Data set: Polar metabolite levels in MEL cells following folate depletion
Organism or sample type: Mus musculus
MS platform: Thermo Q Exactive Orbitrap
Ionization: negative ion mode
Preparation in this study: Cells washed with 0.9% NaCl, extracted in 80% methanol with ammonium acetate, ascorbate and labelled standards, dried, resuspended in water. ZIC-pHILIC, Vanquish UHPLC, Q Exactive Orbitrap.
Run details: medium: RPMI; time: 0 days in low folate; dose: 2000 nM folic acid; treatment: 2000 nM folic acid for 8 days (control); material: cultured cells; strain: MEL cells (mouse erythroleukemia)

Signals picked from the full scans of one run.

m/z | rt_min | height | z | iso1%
388.157 | 1.75 | 2.9e5 | 1 | 32
279.234 | 1.75 | 2.6e5 | - | -
291.201 | 1.75 | 2.2e5 | - | -
313.276 | 1.75 | 1.4e5 | - | -
321.175 | 1.75 | 1.2e5 | - | -
335.118 | 1.75 | 1.1e5 | - | -
763.568 | 1.75 | 1.1e5 | - | -
239.239 | 1.75 | 9.0e4 | - | -
480.240 | 1.75 | 8.9e4 | - | -
530.290 | 1.75 | 7.4e4 | - | -
509.478 | 1.75 | 5.4e4 | - | -
297.244 | 1.78 | 3.6e5 | - | -
528.275 | 1.78 | 2.2e5 | 1 | 34
218.987 | 1.78 | 1.9e5 | - | -
279.128 | 1.78 | 1.7e5 | - | -
196.985 | 1.78 | 1.2e5 | - | -
341.181 | 1.78 | 1.2e5 | - | -
283.138 | 1.78 | 1.2e5 | - | -
343.171 | 1.78 | 1.1e5 | - | -
327.165 | 1.78 | 9.4e4 | - | -
295.138 | 1.78 | 8.3e4 | - | -
552.275 | 1.78 | 7.9e4 | - | -
327.292 | 1.78 | 7.1e4 | - | -
280.265 | 1.78 | 6.7e4 | - | -
752.554 | 1.78 | 6.2e4 | - | -
281.144 | 1.80 | 3.7e5 | - | -
522.285 | 1.80 | 2.7e5 | - | -
524.301 | 1.80 | 2.5e5 | 1 | 29
223.029 | 1.80 | 2.4e5 | - | -
239.130 | 1.80 | 2.4e5 | - | -
482.256 | 1.80 | 2.3e5 | 2 | 59
390.241 | 1.80 | 2.1e5 | - | -
280.953 | 1.80 | 2.0e5 | - | -
301.218 | 1.80 | 1.9e5 | - | -
233.155 | 1.80 | 1.7e5 | - | -
621.309 | 1.80 | 1.7e5 | - | -
240.059 | 1.80 | 1.6e5 | - | -
225.187 | 1.80 | 1.5e5 | - | -
287.260 | 1.80 | 1.4e5 | - | -
209.086 | 1.80 | 1.4e5 | - | -
291.161 | 1.80 | 1.3e5 | - | -
506.290 | 1.80 | 1.2e5 | - | -
457.249 | 1.80 | 1.2e5 | - | -
664.424 | 1.80 | 1.0e5 | - | -
526.259 | 1.80 | 9.6e4 | - | -
361.298 | 1.80 | 8.2e4 | - | -
182.989 | 1.80 | 7.4e4 | - | -
341.271 | 1.80 | 6.1e4 | - | -
462.301 | 1.80 | 5.0e4 | - | -
271.229 | 1.82 | 5.3e5 | 1 | 19
221.155 | 1.82 | 4.4e5 | - | -
269.213 | 1.82 | 3.5e5 | 1 | 18
248.081 | 1.82 | 3.1e5 | 2 | 27
311.127 | 1.82 | 2.9e5 | - | -
467.280 | 1.82 | 2.5e5 | 1 | 28
646.618 | 1.82 | 2.3e5 | 1 | 49
234.065 | 1.82 | 1.9e5 | - | -
481.246 | 1.82 | 1.9e5 | 2 | 79
235.171 | 1.82 | 1.6e5 | - | -
619.293 | 1.82 | 1.6e5 | - | -
355.153 | 1.82 | 1.3e5 | - | -
469.248 | 1.82 | 1.2e5 | 2 | 52
220.147 | 1.82 | 1.2e5 | - | -
295.229 | 1.82 | 1.1e5 | - | -
468.240 | 1.82 | 1.0e5 | - | -
265.157 | 1.82 | 8.9e4 | - | -
223.135 | 1.82 | 8.0e4 | - | -
255.197 | 1.82 | 7.9e4 | - | -
325.149 | 1.82 | 7.4e4 | - | -
480.743 | 1.82 | 5.0e4 | - | -
496.270 | 1.85 | 5.6e5 | 1 | 27
304.066 | 1.85 | 5.2e5 | - | -
219.176 | 1.85 | 4.8e5 | - | -
163.062 | 1.85 | 4.0e5 | - | -
244.138 | 1.85 | 3.7e5 | - | -
299.203 | 1.85 | 3.4e5 | - | -
213.187 | 1.85 | 2.8e5 | - | -
236.106 | 1.85 | 2.5e5 | - | -
236.097 | 1.85 | 2.2e5 | - | -
331.143 | 1.85 | 2.2e5 | 2 | 28
456.240 | 1.85 | 1.8e5 | 2 | 50
494.255 | 1.85 | 1.3e5 | - | -
480.312 | 1.85 | 1.2e5 | - | -
225.073 | 1.85 | 1.1e5 | - | -
241.073 | 1.85 | 1.0e5 | - | -
437.269 | 1.85 | 1.0e5 | - | -
247.631 | 1.85 | 7.6e4 | - | -
257.176 | 1.85 | 7.6e4 | - | -
227.166 | 1.85 | 7.1e4 | - | -
443.232 | 1.85 | 6.1e4 | - | -
288.128 | 1.87 | 3.3e5 | - | -
267.161 | 1.87 | 1.4e5 | - | -
313.240 | 1.87 | 1.4e5 | - | -
325.167 | 1.87 | 1.3e5 | - | -
311.224 | 1.87 | 1.2e5 | - | -
243.197 | 1.87 | 1.0e5 | - | -
478.259 | 1.87 | 9.9e4 | - | -
195.140 | 1.87 | 9.8e4 | - | -
241.182 | 1.87 | 8.7e4 | - | -
421.274 | 1.87 | 8.4e4 | - | -
595.292 | 1.87 | 7.9e4 | - | -
327.219 | 1.87 | 7.8e4 | - | -
500.280 | 1.87 | 6.3e4 | - | -
281.177 | 1.87 | 6.3e4 | - | -
311.151 | 1.87 | 6.3e4 | - | -
409.238 | 1.90 | 3.7e5 | 1 | 30
193.091 | 1.90 | 3.5e5 | - | -
478.296 | 1.90 | 3.3e5 | 1 | 29
230.123 | 1.90 | 2.8e5 | - | -
470.256 | 1.90 | 2.1e5 | 2 | 56
568.365 | 1.90 | 2.0e5 | 1 | 32
269.140 | 1.90 | 2.0e5 | - | -
423.290 | 1.90 | 1.9e5 | - | -
211.135 | 1.90 | 1.8e5 | - | -
285.208 | 1.90 | 1.1e5 | - | -
569.276 | 1.90 | 1.0e5 | - | -
213.150 | 1.90 | 1.0e5 | - | -
483.262 | 1.90 | 1.0e5 | 2 | 65
315.255 | 1.90 | 8.4e4 | - | -
197.155 | 1.90 | 8.4e4 | - | -
287.224 | 1.90 | 8.2e4 | - | -
276.071 | 1.90 | 7.9e4 | - | -
570.380 | 1.90 | 7.3e4 | - | -
156.067 | 1.90 | 6.9e4 | - | -
207.140 | 1.90 | 6.5e4 | - | -
297.172 | 1.90 | 6.4e4 | - | -
457.750 | 1.90 | 5.5e4 | - | -
271.156 | 1.90 | 4.6e4 | - | -
584.360 | 1.92 | 5.0e5 | 1 | 33
571.292 | 1.92 | 4.3e5 | 1 | 28
226.182 | 1.92 | 3.4e5 | - | -
452.280 | 1.92 | 3.3e5 | 1 | 24
395.259 | 1.92 | 3.2e5 | 1 | 26
216.107 | 1.92 | 2.8e5 | - | -
253.145 | 1.92 | 2.7e5 | - | -
435.253 | 1.92 | 2.5e5 | - | -
436.285 | 1.92 | 2.3e5 | - | -
333.199 | 1.92 | 1.6e5 | - | -
464.316 | 1.92 | 1.3e5 | - | -
347.245 | 1.92 | 1.2e5 | - | -
580.329 | 1.92 | 1.2e5 | - | -
407.222 | 1.92 | 9.9e4 | - | -
299.188 | 1.92 | 9.8e4 | - | -
212.166 | 1.92 | 9.4e4 | - | -
450.264 | 1.92 | 9.0e4 | - | -
220.179 | 1.92 | 8.2e4 | - | -
381.206 | 1.92 | 6.9e4 | - | -
131.035 | 1.92 | 6.2e4 | - | -
438.301 | 1.92 | 6.0e4 | - | -
209.095 | 1.94 | 5.5e5 | - | -
258.118 | 1.94 | 1.9e5 | - | -
260.133 | 1.94 | 1.6e5 | - | -
199.135 | 1.94 | 1.2e5 | - | -
469.296 | 1.94 | 7.6e4 | - | -
255.125 | 1.94 | 7.4e4 | - | -
498.291 | 1.97 | 5.6e5 | 1 | 30
542.348 | 1.97 | 5.5e5 | 1 | 31
166.041 | 1.97 | 5.3e5 | - | -
554.313 | 1.97 | 4.1e5 | 1 | 31
149.010 | 1.97 | 1.9e5 | - | -
185.119 | 1.97 | 1.8e5 | - | -
329.235 | 1.97 | 1.7e5 | - | -
236.079 | 1.97 | 1.4e5 | - | -
281.060 | 1.97 | 1.4e5 | - | -
268.192 | 1.97 | 1.2e5 | - | -
185.075 | 1.97 | 9.9e4 | - | -
149.098 | 1.97 | 8.9e4 | - | -
290.117 | 1.97 | 8.5e4 | - | -
540.332 | 1.97 | 8.4e4 | - | -
183.140 | 1.97 | 8.3e4 | - | -
295.156 | 1.97 | 8.0e4 | - | -
229.145 | 1.97 | 7.2e4 | - | -
191.108 | 1.97 | 6.6e4 | - | -
225.114 | 1.97 | 5.7e4 | - | -
750.549 | 1.97 | 4.7e4 | - | -
202.091 | 1.99 | 4.3e5 | 1 | 11
228.197 | 1.99 | 3.4e5 | - | -
315.176 | 1.99 | 3.3e5 | - | -
319.214 | 1.99 | 2.7e5 | - | -
528.296 | 1.99 | 2.4e5 | 1 | 27
249.033 | 1.99 | 2.1e5 | - | -
155.108 | 1.99 | 1.9e5 | - | -
274.125 | 1.99 | 1.5e5 | - | -
163.113 | 1.99 | 1.4e5 | - | -
155.072 | 1.99 | 1.1e5 | - | -
241.109 | 1.99 | 1.0e5 | - | -
215.166 | 1.99 | 8.4e4 | - | -
256.193 | 1.99 | 7.8e4 | - | -
272.187 | 1.99 | 6.5e4 | - | -
329.162 | 1.99 | 5.4e4 | - | -
892.578 | 1.99 | 4.8e4 | - | -
201.114 | 2.02 | 2.2e5 | - | -
173.119 | 2.02 | 2.2e5 | - | -
177.093 | 2.02 | 2.1e5 | - | -
153.093 | 2.02 | 1.2e5 | - | -
238.109 | 2.02 | 7.8e4 | - | -
255.208 | 2.02 | 7.4e4 | - | -
99.045 | 2.02 | 6.4e4 | - | -
240.161 | 2.04 | 3.6e5 | 1 | 18
214.182 | 2.04 | 1.4e5 | - | -
